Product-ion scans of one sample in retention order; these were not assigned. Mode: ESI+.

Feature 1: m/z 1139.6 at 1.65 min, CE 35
1010.6 3
1053.6 3
1081.6 100
1082.7 4
1111.6 3
1121.6 40

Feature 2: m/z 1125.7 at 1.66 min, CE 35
995.6 6
996.6 5
1038.5 2
1039.7 3
1066.6 79
1067.7 100
1096.6 3
1097.7 4
1106.7 16
1107.6 28

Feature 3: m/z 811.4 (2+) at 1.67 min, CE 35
666.2 12
680.1 46
680.9 10
722.7 13
736.6 100
737.5 22
787.8 9
788.6 17
1164.5 14
1165.5 12

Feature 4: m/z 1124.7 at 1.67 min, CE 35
994.6 8
995.8 6
1037.7 3
1038.7 3
1065.7 100
1066.6 88
1095.7 4
1096.7 3
1105.7 23
1106.7 22

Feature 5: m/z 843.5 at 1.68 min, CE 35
277.2 13
648.3 48
696.3 86
704.8 33
721.2 54
744.4 100
826.2 16

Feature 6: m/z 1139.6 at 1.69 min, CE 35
1010.6 4
1053.6 4
1081.0 5
1081.6 100
1082.5 3
1111.5 3
1121.6 41

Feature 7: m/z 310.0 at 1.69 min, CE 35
176.9 6
202.0 9
204.0 19
208.1 6
244.1 27
245.2 7
246.0 54
247.1 9
267.9 47
282.0 100

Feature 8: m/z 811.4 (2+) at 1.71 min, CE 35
666.7 15
680.1 72
681.1 11
722.6 16
736.4 78
737.1 100
788.1 28
793.6 14
1164.5 21
1165.6 18

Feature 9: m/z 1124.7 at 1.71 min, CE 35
994.6 6
995.6 8
1037.7 3
1038.6 4
1065.6 75
1066.6 100
1095.7 2
1096.8 3
1105.7 19
1106.7 26

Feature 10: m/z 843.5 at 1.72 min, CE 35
488.3 26
543.4 26
550.3 99
755.4 100
762.0 48

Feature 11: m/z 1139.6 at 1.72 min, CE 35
1010.5 5
1053.6 4
1081.6 100
1082.5 3
1111.7 4
1121.6 40

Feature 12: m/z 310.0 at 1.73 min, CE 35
177.0 5
202.1 9
204.0 18
209.1 6
244.1 32
245.2 6
246.0 55
247.1 6
267.9 49
282.0 100

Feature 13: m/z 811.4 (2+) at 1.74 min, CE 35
666.1 18
680.2 76
681.1 12
722.7 21
736.3 76
737.0 100
787.9 15
788.5 23
1164.5 21
1165.6 18

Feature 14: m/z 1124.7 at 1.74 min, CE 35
864.3 2
899.5 2
995.6 9
1038.7 4
1065.8 26
1066.7 100
1067.6 2
1096.8 4
1106.6 28

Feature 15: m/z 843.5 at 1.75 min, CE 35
696.0 54
811.0 100

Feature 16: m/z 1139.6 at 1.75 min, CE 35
1010.5 4
1081.6 100
1082.5 2
1111.7 3
1121.6 40

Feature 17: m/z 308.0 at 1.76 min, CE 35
175.0 10
180.0 4
202.0 29
208.1 8
209.2 9
238.1 3
244.1 98
245.2 15
266.0 63
280.0 100

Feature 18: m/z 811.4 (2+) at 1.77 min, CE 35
666.5 10
680.2 46
681.1 11
722.8 12
736.7 100
737.5 26
788.2 18
1065.4 8
1164.6 14
1165.5 17

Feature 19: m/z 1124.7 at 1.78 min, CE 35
994.7 8
995.8 6
1037.6 3
1038.6 4
1065.6 96
1066.7 100
1095.6 4
1096.7 4
1105.7 23
1106.7 24

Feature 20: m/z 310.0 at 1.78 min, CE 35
177.1 7
202.1 11
204.1 20
209.1 6
244.1 32
245.2 7
246.1 52
247.2 7
267.9 50
282.0 100

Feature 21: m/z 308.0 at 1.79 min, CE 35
175.1 9
180.1 4
202.0 30
208.1 7
209.2 10
238.1 3
244.1 91
245.1 14
266.1 54
280.0 100

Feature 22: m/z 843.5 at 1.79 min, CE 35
659.4 23
696.5 19
713.1 16
797.8 100

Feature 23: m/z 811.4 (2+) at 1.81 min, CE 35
666.2 11
680.1 43
723.2 7
736.6 100
737.5 12
788.2 19
793.3 7
1065.6 8
1164.6 16
1165.6 9

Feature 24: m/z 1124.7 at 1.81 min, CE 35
994.6 7
995.6 6
1037.7 3
1038.6 4
1065.6 100
1066.6 99
1095.6 4
1096.7 3
1105.8 26
1106.7 23

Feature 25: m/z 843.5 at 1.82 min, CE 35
820.6 100

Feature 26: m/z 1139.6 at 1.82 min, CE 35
1010.6 4
1053.7 4
1081.6 100
1082.6 4
1111.6 3
1121.6 36

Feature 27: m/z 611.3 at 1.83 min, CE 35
195.0 15
397.3 43
398.3 89
399.4 25
437.2 13
448.2 44
449.2 100
450.2 35
578.4 21
579.4 13

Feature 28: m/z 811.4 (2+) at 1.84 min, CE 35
666.2 11
679.8 22
680.5 34
723.1 11
736.6 100
737.5 21
788.2 17
801.8 7
1164.5 17
1165.6 11

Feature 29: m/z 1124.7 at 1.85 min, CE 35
863.6 2
994.6 5
995.6 8
1038.6 4
1065.7 66
1066.7 100
1095.7 2
1096.7 4
1105.7 14
1106.7 25

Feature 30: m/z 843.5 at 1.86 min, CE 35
663.4 14
715.5 100
739.6 19
811.0 26

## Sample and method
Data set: Comparison of leaf metabolites among spinach varieties 2
